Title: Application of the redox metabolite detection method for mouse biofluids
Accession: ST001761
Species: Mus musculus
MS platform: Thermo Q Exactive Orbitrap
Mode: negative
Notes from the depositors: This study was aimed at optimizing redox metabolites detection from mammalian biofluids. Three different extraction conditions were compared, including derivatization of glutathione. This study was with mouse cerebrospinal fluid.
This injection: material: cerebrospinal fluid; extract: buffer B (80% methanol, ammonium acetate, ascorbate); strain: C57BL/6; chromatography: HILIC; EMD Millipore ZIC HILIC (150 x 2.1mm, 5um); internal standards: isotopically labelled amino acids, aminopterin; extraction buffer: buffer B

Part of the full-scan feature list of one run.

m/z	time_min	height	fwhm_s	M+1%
337.206	10.64	1.9e4	5	-
426.938	10.64	1.9e4	5	-
290.052	10.64	1.9e4	15	-
114.936	10.64	1.8e4	24	-
214.000	10.64	1.7e4	11	-
168.976	10.68	9.1e4	15	-
125.024	10.71	2.7e4	57	-
247.046	10.73	2.0e4	7	-
177.004	10.75	9.7e4	28	-
96.978	10.75	8.1e4	9	-
428.991	10.75	5.5e4	18	-
450.973	10.75	4.6e4	11	-
321.047	10.75	2.3e4	7	-
283.030	10.75	1.9e4	18	-
149.061	10.75	1.8e4	20	-
267.015	10.75	1.7e4	9	-
444.955	10.77	2.1e4	9	-
250.979	10.78	5.4e4	31	-
172.143	10.78	4.0e4	250	-
72.993	10.78	3.8e4	22	-
166.015	10.78	2.4e4	28	-
133.066	10.78	2.3e4	24	-
163.113	10.78	2.1e4	55	-
213.143	10.78	1.9e4	37	-
230.000	10.82	4.4e4	22	-
268.977	10.82	4.2e4	28	-
135.037	10.82	3.4e4	11	-
93.019	10.82	3.1e4	15	-
128.997	10.82	2.5e4	42	-
212.075	10.82	2.1e4	11	-
197.155	10.82	2.0e4	31	-
518.929	10.82	1.9e4	11	-
225.186	10.82	1.9e4	8	-
359.120	10.82	1.8e4	6	-
474.965	10.84	7.4e4	18	23
407.009	10.84	5.0e4	18	23
135.025	10.86	8.8e4	18	-
161.009	10.86	8.7e4	425	-
452.983	10.86	6.3e4	11	13
392.016	10.86	6.1e4	10	-
326.961	10.86	3.4e4	15	-
726.956	10.86	3.2e4	11	-
502.965	10.86	3.1e4	15	-
201.002	10.86	2.9e4	26	-
395.064	10.86	2.9e4	9	-
374.037	10.86	2.7e4	20	-
244.970	10.86	2.4e4	22	-
111.045	10.86	2.4e4	37	-
496.956	10.86	2.3e4	13	-
235.014	10.86	2.3e4	14	-
112.040	10.86	2.2e4	28	-
710.989	10.86	2.2e4	13	-
135.039	10.86	1.9e4	11	-
153.031	10.86	1.9e4	26	-
466.943	10.86	1.9e4	11	-
320.063	10.86	1.7e4	25	-
309.992	10.88	3.3e4	18	-
456.993	10.88	2.7e4	7	-
387.970	10.88	2.3e4	11	-
466.987	10.88	2.0e4	13	-
351.038	10.89	9.7e4	9	11
392.028	10.89	8.5e4	8	-
388.966	10.89	7.9e4	18	-
284.954	10.89	7.1e4	34	-
161.046	10.89	6.8e4	24	-
88.988	10.89	5.0e4	22	-
201.038	10.89	4.7e4	22	-
262.972	10.89	4.5e4	21	-
127.004	10.89	4.2e4	42	-
175.022	10.89	3.5e4	9	-
704.974	10.89	3.3e4	15	-
415.037	10.89	3.3e4	7	-
350.042	10.89	3.2e4	7	-
689.008	10.89	3.2e4	13	-
458.988	10.89	3.1e4	13	47
154.996	10.89	3.1e4	20	-
152.986	10.89	3.0e4	18	-
155.072	10.89	2.8e4	61	-
212.002	10.89	2.7e4	42	-
118.015	10.89	2.5e4	18	-
167.038	10.89	2.3e4	50	-
321.027	10.89	2.0e4	13	-
496.947	10.89	1.9e4	13	-
473.170	10.89	1.9e4	8	-
125.061	10.89	1.9e4	85	-
201.113	10.89	1.9e4	24	-
163.077	10.89	1.9e4	35	-
279.053	10.89	1.8e4	11	-
166.066	10.89	1.7e4	33	-
481.986	10.91	2.5e4	12	-
111.009	10.93	1.2e5	20	-
179.989	10.93	2.8e4	13	-
732.972	10.93	2.3e4	15	-
112.999	10.93	2.2e4	107	-
387.016	10.93	1.9e4	22	-
266.953	10.93	1.7e4	13	-
151.051	10.93	1.7e4	11	-
244.962	10.95	4.0e4	26	-
406.024	10.95	3.0e4	13	-
96.977	10.97	9.3e4	13	-
228.985	10.97	6.2e4	20	-
132.030	10.97	4.1e4	11	-
93.019	10.97	3.2e4	9	-
449.988	10.97	2.8e4	17	-
391.032	10.97	2.0e4	9	-
241.030	10.97	2.0e4	21	-
165.997	10.97	1.9e4	53	-
305.063	10.97	1.8e4	15	-
428.006	10.99	4.8e4	9	-
112.988	11.00	9.7e4	9	-
239.004	11.00	8.0e4	15	-
173.009	11.00	7.7e4	26	-
306.985	11.00	7.3e4	3	-
237.995	11.00	5.7e4	11	-
150.002	11.00	3.4e4	103	-
257.982	11.00	3.4e4	6	-
185.009	11.00	3.2e4	24	-
259.976	11.00	2.6e4	11	-
361.042	11.00	2.4e4	3	-
172.986	11.00	2.3e4	26	-
152.989	11.00	2.2e4	9	-
166.023	11.00	2.2e4	26	-
288.950	11.00	2.0e4	6	-
113.036	11.00	2.0e4	15	-
426.936	11.00	1.9e4	8	-
222.963	11.00	1.8e4	26	-
337.206	11.00	1.8e4	24	-
199.098	11.04	2.5e4	59	-
221.118	11.04	2.3e4	17	-
231.977	11.04	2.0e4	14	-
209.030	11.04	1.9e4	53	-
183.103	11.08	2.8e4	97	-
223.134	11.08	2.6e4	9	-
396.936	11.08	1.8e4	26	-
488.109	11.10	2.0e4	17	-
290.971	11.11	8.3e4	42	-
406.903	11.11	7.0e4	13	19
356.943	11.11	5.8e4	22	-
350.926	11.11	4.4e4	36	-
199.025	11.11	3.8e4	35	-
306.986	11.11	3.6e4	3	-
208.935	11.11	3.3e4	13	-
123.056	11.11	2.5e4	79	-
308.969	11.11	2.5e4	8	-
159.103	11.11	2.3e4	18	-
306.945	11.11	2.1e4	25	-
199.134	11.11	2.1e4	31	-
455.094	11.11	2.0e4	9	-
211.134	11.11	1.9e4	35	-
231.941	11.11	1.9e4	15	-
285.073	11.11	1.8e4	13	-
96.970	11.15	1.0e5	112	-
194.082	11.15	2.5e4	59	-
121.041	11.15	2.5e4	57	-
336.899	11.15	2.4e4	23	-
150.938	11.15	2.0e4	37	-
235.954	11.19	2.1e4	15	-
145.087	11.19	1.8e4	18	-
174.955	11.22	6.9e4	33	-
145.014	11.22	5.2e4	42	-
303.083	11.22	4.8e4	13	-
306.985	11.22	4.0e4	7	-
292.892	11.22	3.9e4	10	-
155.947	11.22	3.3e4	33	-
170.997	11.22	2.8e4	18	-
310.902	11.22	2.8e4	13	-
132.868	11.22	2.6e4	9	-
290.052	11.22	2.4e4	18	-
266.151	11.22	2.4e4	12	-
134.047	11.22	2.2e4	11	-
169.098	11.22	2.2e4	11	-
142.015	11.22	2.1e4	20	-
196.011	11.22	2.0e4	26	-
214.000	11.22	2.0e4	26	-
227.129	11.22	1.8e4	7	-
390.919	11.22	1.7e4	42	-
241.035	11.24	3.9e4	15	-
313.931	11.24	3.1e4	14	-
103.040	11.26	2.8e4	145	-
123.045	11.26	1.8e4	20	-
259.022	11.28	2.9e4	9	-
140.981	11.30	3.2e4	20	-
166.957	11.30	2.2e4	28	-
246.945	11.30	2.1e4	8	-
149.061	11.30	2.1e4	26	-
207.139	11.30	2.1e4	33	-
259.013	11.30	1.8e4	18	-
96.977	11.33	8.1e4	9	-
166.015	11.33	2.5e4	18	-
180.973	11.33	2.2e4	15	-
213.143	11.33	1.8e4	28	-
220.147	11.37	3.2e4	13	-
197.958	11.37	2.2e4	24	-
209.030	11.37	1.8e4	13	-
188.954	11.41	1.9e4	33	-
144.030	11.41	1.7e4	46	-
162.960	11.44	1.2e5	59	-
122.968	11.44	1.2e5	53	-
140.978	11.44	1.1e5	46	-
262.908	11.44	6.6e4	37	-
328.879	11.44	6.1e4	22	-
246.930	11.44	5.7e4	33	15
294.904	11.44	4.4e4	31	-
244.906	11.44	4.0e4	21	-
334.896	11.44	3.4e4	22	-
142.981	11.44	3.3e4	22	-
256.890	11.44	3.0e4	17	-
280.904	11.44	3.0e4	19	-
312.914	11.44	2.5e4	11	-
127.999	11.44	2.4e4	20	-
132.868	11.44	2.1e4	13	-
138.942	11.44	2.0e4	39	-
125.097	11.44	1.7e4	31	-
310.878	11.46	2.4e4	26	-
233.924	11.48	2.6e4	7	-
187.061	11.48	2.5e4	96	-
108.046	11.48	2.1e4	31	-
360.888	11.48	2.0e4	15	-
257.981	11.48	2.0e4	10	-
131.071	11.48	1.7e4	20	-
99.009	11.51	1.1e5	486	-
134.047	11.51	3.0e4	20	-
257.925	11.51	2.6e4	12	-
254.919	11.51	2.5e4	13	-
248.927	11.51	1.9e4	9	-
225.150	11.51	1.8e4	19	-
305.063	11.51	1.8e4	9	-
234.922	11.51	1.7e4	11	-
203.056	11.55	6.0e4	18	-
336.057	11.55	5.4e4	30	-
320.896	11.55	4.0e4	18	-
221.182	11.55	3.1e4	16	-
199.134	11.55	2.1e4	35	-
154.960	11.55	1.9e4	18	-
157.051	11.55	1.7e4	20	-
183.986	11.59	3.7e4	18	-
158.010	11.59	3.7e4	22	-
93.019	11.59	3.6e4	11	-
250.910	11.59	3.5e4	17	-
316.882	11.59	3.0e4	11	-
188.020	11.59	2.7e4	24	-
170.010	11.59	2.3e4	28	-
143.035	11.59	1.8e4	57	-
198.954	11.62	8.7e4	327	-
256.927	11.62	5.0e4	13	-
138.987	11.62	4.4e4	20	-
234.932	11.62	3.9e4	12	-
322.899	11.62	2.6e4	12	-
299.044	11.62	2.5e4	7	-
183.103	11.62	2.2e4	24	-
166.015	11.62	2.0e4	13	-
148.967	11.62	2.0e4	11	-
274.925	11.62	1.9e4	14	-
166.937	11.62	1.7e4	9	-
260.929	11.62	1.7e4	37	-
110.970	11.66	1.1e5	13	-
216.934	11.66	8.8e4	15	-
150.963	11.66	8.6e4	18	-
184.938	11.66	5.6e4	15	-
135.045	11.66	3.9e4	88	-
144.946	11.66	3.7e4	15	-
128.968	11.66	2.9e4	15	-
168.961	11.66	2.9e4	13	-
298.047	11.66	2.9e4	26	-
201.113	11.66	2.7e4	15	-
134.047	11.66	2.3e4	13	-
133.066	11.66	2.2e4	64	-
141.056	11.66	1.9e4	22	-
232.908	11.66	1.7e4	7	-
366.928	11.70	1.2e5	15	15
289.949	11.70	8.8e4	13	26
209.976	11.70	8.5e4	15	-
348.917	11.70	6.3e4	12	-
200.965	11.70	5.3e4	11	-
365.931	11.70	3.1e4	9	-
244.929	11.70	2.9e4	11	-
444.905	11.70	2.1e4	10	-
225.186	11.70	2.0e4	12	-
123.045	11.70	1.9e4	11	-
192.962	11.70	1.7e4	9	-
254.982	11.72	1.1e5	18	-
290.947	11.72	4.6e4	12	-
96.978	11.73	7.5e4	18	-
269.943	11.73	3.5e4	13	-
93.019	11.73	3.4e4	11	-
252.901	11.73	2.4e4	12	-
112.040	11.73	2.0e4	81	-
211.972	11.73	2.0e4	15	-
196.011	11.73	1.9e4	11	-
113.036	11.73	1.8e4	26	-
283.961	11.77	2.8e4	7	-
103.004	11.77	2.4e4	22	-
159.103	11.77	2.1e4	35	-
197.958	11.77	2.0e4	20	-
223.077	11.77	2.0e4	23	-
120.972	11.77	1.7e4	26	-
308.073	11.81	1.1e5	11	24
152.989	11.81	7.7e4	9	-
260.993	11.81	7.5e4	4	-
393.982	11.81	6.2e4	4	-
259.984	11.81	5.9e4	5	-
416.948	11.81	5.0e4	7	-
611.148	11.81	4.9e4	11	18
313.004	11.81	4.3e4	21	-
639.137	11.81	3.5e4	12	-
332.063	11.81	3.2e4	4	-
364.991	11.81	2.7e4	5	-
350.976	11.81	2.7e4	5	-
155.994	11.81	2.6e4	24	-
275.013	11.81	2.6e4	4	-
330.871	11.81	2.0e4	18	-
185.009	11.81	1.9e4	18	-
282.897	11.81	1.8e4	15	-
364.847	11.81	1.8e4	15	-
305.069	11.83	3.4e4	9	-
351.057	11.83	3.2e4	12	-
192.910	11.84	6.9e4	18	-
98.956	11.84	6.9e4	15	-
127.004	11.84	6.4e4	24	-
200.987	11.84	5.2e4	20	-
336.859	11.84	4.9e4	7	-
236.912	11.84	4.1e4	17	-
134.916	11.84	2.8e4	18	-
209.030	11.84	2.3e4	20	-
215.020	11.84	2.2e4	18	-
380.823	11.84	2.0e4	11	-
661.118	11.84	1.8e4	11	-
238.879	11.84	1.7e4	7	-
358.841	11.86	2.7e4	10	-
224.907	11.88	1.1e5	19	-
260.873	11.88	9.1e4	12	-
238.892	11.88	8.0e4	13	-
152.918	11.88	7.5e4	20	-
264.899	11.88	5.4e4	19	-
174.041	11.88	4.0e4	9	-
194.928	11.88	3.7e4	13	-
259.013	11.88	3.3e4	11	-
218.944	11.88	3.2e4	15	-
189.041	11.88	3.0e4	15	-
174.938	11.88	2.9e4	13	-
136.940	11.88	2.9e4	20	-
254.857	11.88	2.5e4	11	-
218.905	11.88	2.4e4	9	-
300.866	11.88	2.1e4	14	-
353.201	11.88	2.1e4	10	-
240.881	11.88	2.1e4	15	-
197.155	11.88	2.0e4	9	-
485.134	11.88	1.8e4	7	-
294.849	11.90	1.8e4	11	-
280.873	11.90	1.7e4	13	-
258.882	11.92	4.7e4	18	-
176.933	11.92	4.3e4	18	-
83.014	11.92	3.4e4	163	-
169.087	11.92	3.3e4	72	-
242.904	11.92	2.9e4	17	-
199.098	11.92	2.7e4	116	-
174.909	11.92	2.4e4	13	-
188.020	11.92	2.2e4	26	-
163.077	11.92	1.8e4	18	-
120.938	11.92	1.8e4	18	-
257.982	11.95	3.5e4	4	-
185.009	11.95	3.1e4	46	-
134.047	11.95	2.9e4	28	-
309.174	11.95	2.6e4	33	-
208.935	11.95	2.2e4	9	-
241.036	11.95	2.0e4	25	-
233.924	11.95	2.0e4	10	-
283.962	11.95	1.8e4	8	-
153.031	11.95	1.7e4	74	-
336.899	11.97	2.4e4	28	-
198.005	11.99	4.9e4	99	-
137.941	11.99	2.8e4	55	-
126.020	11.99	2.8e4	116	-
166.015	11.99	2.0e4	13	-
134.961	11.99	1.9e4	37	-
154.088	12.03	2.4e4	42	-
235.954	12.03	2.2e4	24	-
145.124	12.06	3.7e4	134	-
155.072	12.06	3.2e4	28	-
166.023	12.06	2.0e4	140	-
224.028	12.06	1.9e4	13	-
199.134	12.06	1.7e4	24	-
396.961	12.10	4.6e4	4	-
93.019	12.10	3.6e4	13	-
138.942	12.10	2.4e4	116	-
416.948	12.10	1.7e4	8	-
361.042	12.12	3.3e4	24	-
148.962	12.14	3.2e4	291	-
197.958	12.14	2.1e4	24	-
235.905	12.14	2.0e4	8	-
141.056	12.14	1.9e4	79	-
190.919	12.14	1.9e4	11	-
127.999	12.14	1.8e4	39	-
143.035	12.17	2.2e4	74	-
149.061	12.17	1.9e4	42	-
395.969	12.21	7.7e4	4	-
357.066	12.21	2.8e4	12	-
153.092	12.24	2.5e4	24	-
432.126	12.24	2.0e4	13	-
258.921	12.28	6.7e4	233	-
